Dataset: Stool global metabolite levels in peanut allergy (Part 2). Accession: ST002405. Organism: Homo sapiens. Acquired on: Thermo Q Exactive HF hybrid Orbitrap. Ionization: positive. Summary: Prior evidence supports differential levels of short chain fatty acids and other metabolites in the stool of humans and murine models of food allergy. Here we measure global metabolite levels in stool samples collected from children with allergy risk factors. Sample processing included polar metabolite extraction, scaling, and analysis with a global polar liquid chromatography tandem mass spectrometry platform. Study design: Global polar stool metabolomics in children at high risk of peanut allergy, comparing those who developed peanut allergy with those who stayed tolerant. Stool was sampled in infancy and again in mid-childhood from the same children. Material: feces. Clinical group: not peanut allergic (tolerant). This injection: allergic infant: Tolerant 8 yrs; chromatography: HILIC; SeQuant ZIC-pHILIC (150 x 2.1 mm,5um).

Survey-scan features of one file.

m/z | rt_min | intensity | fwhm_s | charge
273.1092 | 9.34 | 4.0e5 | 14 | 1
275.0722 | 9.34 | 3.0e5 | 25 | -
248.1142 | 9.34 | 2.9e5 | 20 | -
243.1351 | 9.34 | 2.3e5 | 29 | -
345.2262 | 9.34 | 2.2e5 | 16 | -
86.0971 | 9.34 | 2.1e5 | 31 | -
245.1257 | 9.34 | 2.1e5 | 15 | -
199.0702 | 9.34 | 1.6e5 | 10 | -
229.0349 | 9.34 | 1.3e5 | 13 | -
116.3681 | 9.34 | 1.3e5 | 16 | -
291.1543 | 9.34 | 1.2e5 | 11 | -
122.0600 | 9.36 | 4.0e5 | 18 | -
122.1088 | 9.36 | 3.7e5 | 15 | -
231.1440 | 9.36 | 2.4e5 | 14 | -
204.1416 | 9.36 | 2.4e5 | 20 | -
115.7743 | 9.36 | 1.9e5 | 15 | -
146.1491 | 9.36 | 1.8e5 | 14 | -
389.2053 | 9.36 | 1.5e5 | 39 | -
97.0290 | 9.36 | 1.4e5 | 17 | -
201.0880 | 9.36 | 1.3e5 | 12 | -
348.0970 | 9.36 | 1.2e5 | 41 | -
253.0821 | 9.36 | 1.2e5 | 7 | -
74.0971 | 9.36 | 1.2e5 | 15 | -
254.1511 | 9.36 | 1.1e5 | 13 | -
270.1168 | 9.39 | 3.6e5 | 21 | -
287.0819 | 9.39 | 3.4e5 | 13 | -
180.0869 | 9.39 | 3.2e5 | 17 | -
144.9826 | 9.39 | 3.0e5 | 14 | -
345.2225 | 9.39 | 2.3e5 | 20 | -
287.0792 | 9.39 | 2.2e5 | 14 | -
234.1324 | 9.39 | 2.0e5 | 25 | -
174.0763 | 9.39 | 1.8e5 | 13 | -
275.1611 | 9.39 | 1.4e5 | 14 | -
186.0767 | 9.39 | 1.3e5 | 17 | -
269.1120 | 9.39 | 1.2e5 | 17 | -
75.0763 | 9.41 | 7.1e5 | 13 | -
198.0892 | 9.41 | 5.2e5 | 15 | -
188.0920 | 9.41 | 4.9e5 | 12 | -
270.1195 | 9.41 | 3.9e5 | 25 | -
117.0683 | 9.41 | 3.7e5 | 10 | -
232.1192 | 9.41 | 3.3e5 | 19 | -
183.1129 | 9.41 | 3.2e5 | 15 | -
234.1346 | 9.41 | 3.0e5 | 21 | -
248.1116 | 9.41 | 2.8e5 | 17 | -
121.0879 | 9.41 | 2.6e5 | 15 | -
278.1248 | 9.41 | 2.1e5 | 31 | -
139.0183 | 9.41 | 2.1e5 | 29 | -
273.1457 | 9.41 | 1.8e5 | 24 | -
288.1060 | 9.41 | 1.7e5 | 17 | -
274.1043 | 9.41 | 1.6e5 | 15 | -
139.1232 | 9.41 | 1.5e5 | 12 | -
275.1587 | 9.41 | 1.5e5 | 14 | -
300.1305 | 9.41 | 1.5e5 | 13 | -
186.0879 | 9.41 | 1.5e5 | 11 | -
157.0976 | 9.41 | 1.4e5 | 19 | -
245.1230 | 9.41 | 1.4e5 | 30 | -
226.1559 | 9.41 | 1.2e5 | 16 | -
367.1500 | 9.41 | 1.2e5 | 14 | -
237.1485 | 9.41 | 1.2e5 | 9 | -
115.7754 | 9.41 | 1.1e5 | 11 | -
307.1039 | 9.41 | 1.1e5 | 12 | -
275.0752 | 9.44 | 3.5e5 | 17 | -
231.1349 | 9.44 | 3.3e5 | 23 | -
313.1488 | 9.44 | 2.8e5 | 15 | -
313.1520 | 9.44 | 2.5e5 | 18 | -
190.1265 | 9.44 | 2.4e5 | 18 | -
273.1429 | 9.44 | 2.1e5 | 18 | -
388.2530 | 9.44 | 1.6e5 | 31 | -
254.1484 | 9.44 | 1.6e5 | 10 | -
146.9807 | 9.44 | 1.4e5 | 59 | -
199.0721 | 9.44 | 1.3e5 | 16 | -
171.1491 | 9.44 | 1.2e5 | 10 | -
122.0608 | 9.46 | 3.7e5 | 15 | -
122.1096 | 9.46 | 3.4e5 | 12 | -
232.1169 | 9.46 | 2.7e5 | 33 | -
270.0957 | 9.46 | 2.1e5 | 41 | -
100.0763 | 9.46 | 1.8e5 | 11 | -
171.0896 | 9.46 | 1.8e5 | 9 | -
226.1540 | 9.46 | 1.8e5 | 11 | -
348.1744 | 9.46 | 1.7e5 | 25 | -
163.1334 | 9.46 | 1.6e5 | 15 | -
123.0406 | 9.46 | 1.4e5 | 15 | -
234.6133 | 9.46 | 1.3e5 | 14 | -
219.1160 | 9.46 | 1.2e5 | 18 | -
314.1438 | 9.46 | 1.2e5 | 20 | -
232.1289 | 9.46 | 1.1e5 | 18 | -
231.1160 | 9.46 | 1.1e5 | 27 | -
267.1329 | 9.46 | 1.1e5 | 18 | -
202.0718 | 9.48 | 3.1e5 | 12 | -
133.5846 | 9.48 | 2.1e5 | 8 | -
170.0531 | 9.48 | 2.1e5 | 14 | -
116.0260 | 9.48 | 1.8e5 | 17 | -
125.0602 | 9.48 | 1.7e5 | 18 | -
371.1860 | 9.48 | 1.6e5 | 18 | -
348.1784 | 9.48 | 1.6e5 | 19 | -
375.1853 | 9.48 | 1.4e5 | 36 | -
170.0521 | 9.51 | 2.5e5 | 10 | -
170.1326 | 9.51 | 2.3e5 | 16 | -
183.1137 | 9.51 | 2.1e5 | 12 | -
160.0598 | 9.51 | 1.7e5 | 17 | -
289.1376 | 9.51 | 1.4e5 | 23 | -
214.0833 | 9.51 | 1.3e5 | 12 | -
210.0770 | 9.54 | 4.1e5 | 12 | -
231.1329 | 9.54 | 3.4e5 | 17 | -
227.1270 | 9.54 | 2.9e5 | 14 | -
259.0911 | 9.54 | 2.7e5 | 17 | -
207.0967 | 9.54 | 2.1e5 | 18 | -
182.0367 | 9.54 | 2.0e5 | 9 | -
188.1026 | 9.54 | 1.8e5 | 9 | -
202.0704 | 9.54 | 1.7e5 | 17 | -
310.1127 | 9.54 | 1.4e5 | 12 | -
189.0875 | 9.54 | 1.3e5 | 12 | -
335.1619 | 9.54 | 1.2e5 | 15 | -
121.1015 | 9.54 | 1.2e5 | 12 | -
300.1273 | 9.54 | 1.2e5 | 40 | -
267.1352 | 9.54 | 1.2e5 | 9 | -
213.1240 | 9.56 | 3.4e5 | 14 | -
262.1636 | 9.56 | 3.3e5 | 12 | -
176.1284 | 9.56 | 3.1e5 | 16 | -
207.0981 | 9.56 | 3.0e5 | 25 | -
259.0936 | 9.56 | 2.7e5 | 17 | -
210.0756 | 9.56 | 2.2e5 | 15 | -
185.1038 | 9.56 | 1.9e5 | 11 | -
191.1052 | 9.56 | 1.3e5 | 14 | -
262.1272 | 9.56 | 1.2e5 | 22 | -
288.1900 | 9.56 | 1.1e5 | 15 | -
305.1356 | 9.59 | 3.8e5 | 28 | -
123.0445 | 9.59 | 3.7e5 | 18 | -
178.0900 | 9.59 | 3.4e5 | 11 | -
245.1395 | 9.59 | 3.3e5 | 12 | -
262.1661 | 9.59 | 3.0e5 | 15 | -
119.0496 | 9.59 | 2.3e5 | 16 | -
245.1372 | 9.59 | 2.3e5 | 15 | -
171.0901 | 9.59 | 2.3e5 | 11 | -
188.1036 | 9.59 | 1.8e5 | 14 | -
180.1024 | 9.59 | 1.7e5 | 9 | -
371.1822 | 9.59 | 1.5e5 | 25 | -
273.1148 | 9.59 | 1.5e5 | 12 | -
156.0661 | 9.59 | 1.5e5 | 15 | -
171.1496 | 9.59 | 1.3e5 | 25 | -
288.1933 | 9.59 | 1.3e5 | 15 | -
267.1192 | 9.59 | 1.3e5 | 12 | -
228.0855 | 9.59 | 1.1e5 | 24 | -
388.2578 | 9.59 | 1.1e5 | 29 | -
259.1300 | 9.62 | 2.5e5 | 19 | -
182.1256 | 9.62 | 2.3e5 | 18 | -
234.1437 | 9.62 | 1.6e5 | 18 | -
231.1695 | 9.62 | 1.5e5 | 20 | -
147.0447 | 9.62 | 1.4e5 | 12 | -
375.1896 | 9.62 | 1.2e5 | 30 | -
232.1304 | 9.62 | 1.1e5 | 14 | -
135.1020 | 9.64 | 6.0e5 | 47 | -
220.1174 | 9.64 | 4.1e5 | 6 | 1
397.1376 | 9.64 | 3.2e5 | 18 | 1
305.1328 | 9.64 | 3.1e5 | 35 | -
255.1351 | 9.64 | 3.0e5 | 15 | -
322.1855 | 9.64 | 2.6e5 | 16 | -
255.1329 | 9.64 | 2.5e5 | 19 | -
205.0816 | 9.64 | 2.1e5 | 20 | -
254.1034 | 9.64 | 1.9e5 | 13 | -
322.1891 | 9.64 | 1.5e5 | 22 | -
184.0612 | 9.64 | 1.5e5 | 10 | -
247.1666 | 9.64 | 1.4e5 | 20 | -
147.0443 | 9.64 | 1.4e5 | 16 | -
252.1091 | 9.64 | 1.2e5 | 24 | -
347.2308 | 9.64 | 1.1e5 | 23 | -
132.1024 | 9.66 | 7.1e5 | 17 | -
225.0878 | 9.66 | 4.5e5 | 16 | -
397.1333 | 9.66 | 3.7e5 | 13 | 1
143.0820 | 9.66 | 3.0e5 | 21 | -
245.1507 | 9.66 | 2.2e5 | 14 | -
259.1275 | 9.66 | 2.0e5 | 17 | -
103.1235 | 9.66 | 2.0e5 | 6 | -
234.1460 | 9.66 | 1.6e5 | 15 | -
327.0737 | 9.66 | 1.6e5 | 10 | -
205.0899 | 9.66 | 1.4e5 | 15 | -
91.0549 | 9.66 | 1.3e5 | 19 | -
205.0829 | 9.66 | 1.3e5 | 21 | -
248.1246 | 9.69 | 6.3e5 | 18 | -
214.0714 | 9.69 | 3.7e5 | 21 | -
272.1324 | 9.69 | 3.1e5 | 22 | -
114.0669 | 9.69 | 2.3e5 | 26 | -
213.1242 | 9.69 | 2.1e5 | 9 | -
294.1826 | 9.69 | 2.0e5 | 19 | -
214.1196 | 9.69 | 1.5e5 | 28 | -
231.1714 | 9.69 | 1.4e5 | 13 | -
243.1463 | 9.69 | 1.4e5 | 18 | -
228.0876 | 9.69 | 1.2e5 | 27 | -
220.1177 | 9.71 | 3.5e5 | 38 | 1
244.0801 | 9.71 | 2.2e5 | 8 | -
176.5847 | 9.71 | 2.1e5 | 10 | -
245.1484 | 9.71 | 2.1e5 | 16 | -
225.0971 | 9.71 | 1.5e5 | 21 | -
258.1460 | 9.71 | 1.3e5 | 17 | -
258.0985 | 9.71 | 1.1e5 | 12 | -
193.0898 | 9.73 | 6.1e5 | 20 | 2
289.1491 | 9.73 | 3.8e5 | 14 | -
219.1347 | 9.73 | 3.3e5 | 7 | -
341.1473 | 9.73 | 2.8e5 | 18 | -
304.1486 | 9.73 | 2.8e5 | 11 | -
277.0906 | 9.73 | 2.8e5 | 31 | -
100.0764 | 9.73 | 2.7e5 | 18 | -
294.1796 | 9.73 | 2.0e5 | 17 | -
244.1282 | 9.73 | 1.9e5 | 28 | -
247.1645 | 9.73 | 1.6e5 | 14 | -
226.0828 | 9.76 | 5.4e5 | 9 | -
289.1519 | 9.76 | 4.7e5 | 14 | -
88.0764 | 9.76 | 3.4e5 | 15 | -
341.1439 | 9.76 | 3.3e5 | 18 | 1
171.1129 | 9.76 | 3.3e5 | 67 | -
186.0765 | 9.76 | 2.9e5 | 19 | -
244.1302 | 9.76 | 2.9e5 | 20 | -
299.1221 | 9.76 | 2.4e5 | 15 | -
242.1140 | 9.76 | 2.3e5 | 21 | -
362.1667 | 9.76 | 1.8e5 | 19 | 2
317.1327 | 9.76 | 1.8e5 | 26 | -
243.1100 | 9.76 | 1.8e5 | 19 | -
270.0985 | 9.76 | 1.7e5 | 36 | -
225.0992 | 9.76 | 1.7e5 | 19 | -
258.1437 | 9.76 | 1.5e5 | 19 | -
138.0554 | 9.76 | 1.4e5 | 11 | -
230.1570 | 9.76 | 1.4e5 | 20 | -
241.1196 | 9.76 | 1.1e5 | 10 | -
190.1440 | 9.78 | 6.8e5 | 10 | -
164.1283 | 9.78 | 2.2e5 | 12 | -
299.1252 | 9.78 | 1.9e5 | 15 | -
201.0873 | 9.78 | 1.3e5 | 12 | -
240.0855 | 9.78 | 1.3e5 | 17 | -
243.1075 | 9.78 | 1.2e5 | 28 | -
245.1143 | 9.80 | 6.2e5 | 17 | 1
290.0818 | 9.80 | 5.4e5 | 8 | -
161.0921 | 9.80 | 3.6e5 | 20 | -
304.1520 | 9.80 | 3.0e5 | 18 | -
238.0911 | 9.80 | 2.9e5 | 14 | -
318.1640 | 9.80 | 2.4e5 | 22 | -
288.1202 | 9.80 | 2.3e5 | 12 | -
288.1174 | 9.80 | 1.9e5 | 17 | -
142.0867 | 9.80 | 1.4e5 | 19 | -
317.1360 | 9.80 | 1.4e5 | 17 | -
149.0874 | 9.80 | 1.2e5 | 12 | -
317.0856 | 9.80 | 1.1e5 | 14 | -
245.1121 | 9.82 | 4.2e5 | 19 | 1
144.9825 | 9.82 | 3.3e5 | 26 | -
375.2256 | 9.82 | 1.4e5 | 13 | -
228.0966 | 9.82 | 1.2e5 | 15 | -
240.0879 | 9.82 | 1.2e5 | 16 | -
241.0821 | 9.82 | 1.2e5 | 16 | -
244.0801 | 9.85 | 3.3e5 | 16 | -
233.1486 | 9.85 | 3.1e5 | 14 | -
238.0934 | 9.85 | 2.9e5 | 11 | -
277.0880 | 9.85 | 2.1e5 | 23 | -
144.0658 | 9.85 | 1.8e5 | 11 | -
207.0981 | 9.85 | 1.7e5 | 8 | -
127.0686 | 9.85 | 1.5e5 | 6 | -
246.0983 | 9.85 | 1.1e5 | 17 | -
233.1506 | 9.87 | 3.9e5 | 14 | -
139.0183 | 9.87 | 3.7e5 | 24 | -
292.1488 | 9.87 | 2.4e5 | 18 | -
164.0667 | 9.87 | 2.2e5 | 32 | -
241.6024 | 9.87 | 2.2e5 | 14 | -
194.1031 | 9.87 | 2.1e5 | 7 | -
289.2052 | 9.87 | 2.0e5 | 22 | -
308.1354 | 9.87 | 1.7e5 | 30 | -
250.1194 | 9.87 | 1.7e5 | 24 | -
389.2374 | 9.87 | 1.5e5 | 13 | -
375.2217 | 9.87 | 1.4e5 | 25 | -
257.1142 | 9.87 | 1.3e5 | 8 | -
172.0719 | 9.89 | 5.7e5 | 13 | -
344.0926 | 9.89 | 5.5e5 | 11 | -
160.0615 | 9.89 | 5.5e5 | 19 | -
249.6177 | 9.89 | 4.9e5 | 20 | 2
317.2198 | 9.89 | 4.7e5 | 34 | -
213.0988 | 9.89 | 3.9e5 | 37 | -
318.1676 | 9.89 | 2.6e5 | 21 | -
176.1112 | 9.89 | 2.2e5 | 7 | -
458.2641 | 9.89 | 2.0e5 | 9 | -
199.0821 | 9.89 | 1.8e5 | 11 | -
284.1342 | 9.89 | 1.8e5 | 16 | -
201.0876 | 9.89 | 1.8e5 | 12 | -
290.1221 | 9.89 | 1.8e5 | 10 | -
255.1451 | 9.89 | 1.8e5 | 9 | -
234.0774 | 9.89 | 1.7e5 | 19 | -
326.1454 | 9.89 | 1.6e5 | 13 | -
201.1235 | 9.89 | 1.3e5 | 36 | -
177.0951 | 9.92 | 5.1e5 | 6 | -
344.1568 | 9.92 | 4.5e5 | 25 | -
159.1135 | 9.92 | 3.4e5 | 9 | -
146.0931 | 9.92 | 2.8e5 | 14 | -
160.1032 | 9.92 | 2.5e5 | 18 | -
163.0792 | 9.92 | 2.5e5 | 20 | -
228.0986 | 9.92 | 2.2e5 | 22 | -
290.1334 | 9.92 | 2.0e5 | 9 | -
166.0864 | 9.92 | 1.9e5 | 26 | -
146.0536 | 9.92 | 1.8e5 | 17 | -
344.0895 | 9.95 | 6.9e5 | 12 | -
160.6148 | 9.95 | 5.3e5 | 17 | -
147.1149 | 9.95 | 4.7e5 | 15 | -
234.0962 | 9.95 | 4.0e5 | 14 | -
317.2166 | 9.95 | 3.2e5 | 34 | -
143.0454 | 9.95 | 3.1e5 | 8 | -
233.1139 | 9.95 | 2.6e5 | 17 | -
146.1009 | 9.95 | 2.5e5 | 11 | -
279.1005 | 9.95 | 2.3e5 | 9 | -
202.0828 | 9.95 | 2.2e5 | 11 | -
96.2242 | 9.95 | 2.1e5 | 6 | -
300.3463 | 9.95 | 2.1e5 | 13 | -
232.0930 | 9.95 | 2.1e5 | 15 | -
292.1514 | 9.95 | 2.0e5 | 21 | -
226.0700 | 9.95 | 1.3e5 | 24 | -
107.8792 | 9.95 | 1.2e5 | 10 | -
349.1085 | 9.97 | 7.1e5 | 18 | 1
220.1186 | 9.97 | 5.7e5 | 28 | -
249.6199 | 9.97 | 5.3e5 | 17 | -
161.1000 | 9.97 | 4.1e5 | 15 | -
190.0711 | 9.97 | 4.0e5 | 17 | -
101.0602 | 9.97 | 3.9e5 | 17 | -
176.1281 | 9.97 | 3.9e5 | 17 | -
159.1134 | 9.97 | 3.8e5 | 8 | -
261.1990 | 9.97 | 2.7e5 | 19 | -
144.1019 | 9.97 | 2.6e5 | 14 | -
112.0760 | 9.97 | 2.5e5 | 8 | -
308.1322 | 9.97 | 2.3e5 | 31 | -
374.2380 | 9.97 | 2.2e5 | 12 | -
347.2308 | 9.97 | 1.9e5 | 12 | -
160.7676 | 9.97 | 1.8e5 | 12 | -
250.1292 | 9.97 | 1.8e5 | 28 | -
282.1180 | 9.97 | 1.6e5 | 35 | -
160.2062 | 10.00 | 6.0e5 | 17 | -
344.1534 | 10.00 | 5.6e5 | 22 | -
141.0663 | 10.00 | 3.5e5 | 40 | -
87.0447 | 10.00 | 3.4e5 | 9 | -
159.6900 | 10.00 | 3.3e5 | 17 | -
197.0894 | 10.00 | 2.8e5 | 11 | -
374.2414 | 10.00 | 2.6e5 | 13 | -
144.9824 | 10.00 | 2.5e5 | 15 | -
375.1757 | 10.00 | 2.3e5 | 8 | -
284.1708 | 10.00 | 2.3e5 | 6 | -
203.0525 | 10.00 | 2.2e5 | 14 | -
87.0445 | 10.00 | 2.1e5 | 15 | -
250.1273 | 10.00 | 2.1e5 | 12 | -
164.0672 | 10.00 | 1.9e5 | 48 | -
146.5382 | 10.00 | 1.9e5 | 9 | -
220.0808 | 10.00 | 1.5e5 | 25 | -
160.1536 | 10.03 | 6.7e5 | 17 | -
160.6163 | 10.03 | 6.0e5 | 15 | -
349.1123 | 10.03 | 4.8e5 | 22 | 1
169.0972 | 10.03 | 4.0e5 | 18 | -
144.1024 | 10.03 | 3.8e5 | 17 | -
188.0358 | 10.03 | 3.4e5 | 9 | -
205.1189 | 10.03 | 3.2e5 | 11 | -
203.1025 | 10.03 | 3.1e5 | 19 | -
145.6989 | 10.03 | 2.5e5 | 13 | -
146.1360 | 10.03 | 2.1e5 | 15 | -
220.0825 | 10.03 | 2.0e5 | 8 | -
234.0773 | 10.03 | 1.9e5 | 18 | -
348.1753 | 10.03 | 1.7e5 | 14 | -
159.8550 | 10.03 | 1.7e5 | 18 | -
274.1858 | 10.05 | 5.7e5 | 16 | -
159.6541 | 10.05 | 3.8e5 | 17 | -
403.1804 | 10.05 | 3.6e5 | 26 | -
160.1610 | 10.05 | 3.2e5 | 9 | -
163.1328 | 10.05 | 3.1e5 | 29 | -
149.0268 | 10.05 | 3.0e5 | 12 | -
291.1533 | 10.05 | 2.9e5 | 22 | -
348.0964 | 10.05 | 2.7e5 | 25 | -
160.5784 | 10.05 | 2.7e5 | 17 | -
160.1064 | 10.05 | 2.3e5 | 21 | -
294.1181 | 10.05 | 2.1e5 | 12 | -
235.0925 | 10.05 | 1.8e5 | 11 | -
86.3675 | 10.05 | 1.6e5 | 6 | -
96.2302 | 10.05 | 1.3e5 | 8 | -
77.9474 | 10.05 | 1.2e5 | 8 | -
116.0711 | 10.08 | 6.3e5 | 33 | -
275.1222 | 10.08 | 5.1e5 | 16 | -
193.0900 | 10.08 | 4.7e5 | 18 | -
299.1363 | 10.08 | 3.9e5 | 16 | -
221.1265 | 10.08 | 3.3e5 | 15 | 2
357.1381 | 10.08 | 3.0e5 | 13 | -
244.0936 | 10.08 | 2.8e5 | 6 | -
152.1284 | 10.08 | 2.7e5 | 21 | -
147.0225 | 10.08 | 2.5e5 | 18 | -
357.1425 | 10.08 | 2.4e5 | 15 | -
203.0533 | 10.08 | 2.4e5 | 11 | -
403.1845 | 10.08 | 2.4e5 | 40 | -
347.2272 | 10.08 | 2.1e5 | 22 | -
89.0351 | 10.08 | 2.1e5 | 13 | -
128.0709 | 10.08 | 1.8e5 | 13 | -
198.0969 | 10.08 | 1.6e5 | 22 | -
302.1336 | 10.08 | 1.5e5 | 17 | -
202.5966 | 10.08 | 1.5e5 | 11 | -
226.1181 | 10.08 | 1.5e5 | 7 | -
277.1392 | 10.08 | 1.5e5 | 12 | -
274.1885 | 10.10 | 7.0e5 | 15 | -
234.0980 | 10.10 | 4.9e5 | 22 | -
299.1333 | 10.10 | 4.4e5 | 16 | -
361.1695 | 10.10 | 3.1e5 | 15 | -
101.0604 | 10.10 | 2.8e5 | 9 | -
206.1391 | 10.10 | 2.6e5 | 6 | -
214.0907 | 10.10 | 2.6e5 | 14 | -
139.0181 | 10.10 | 2.5e5 | 12 | -
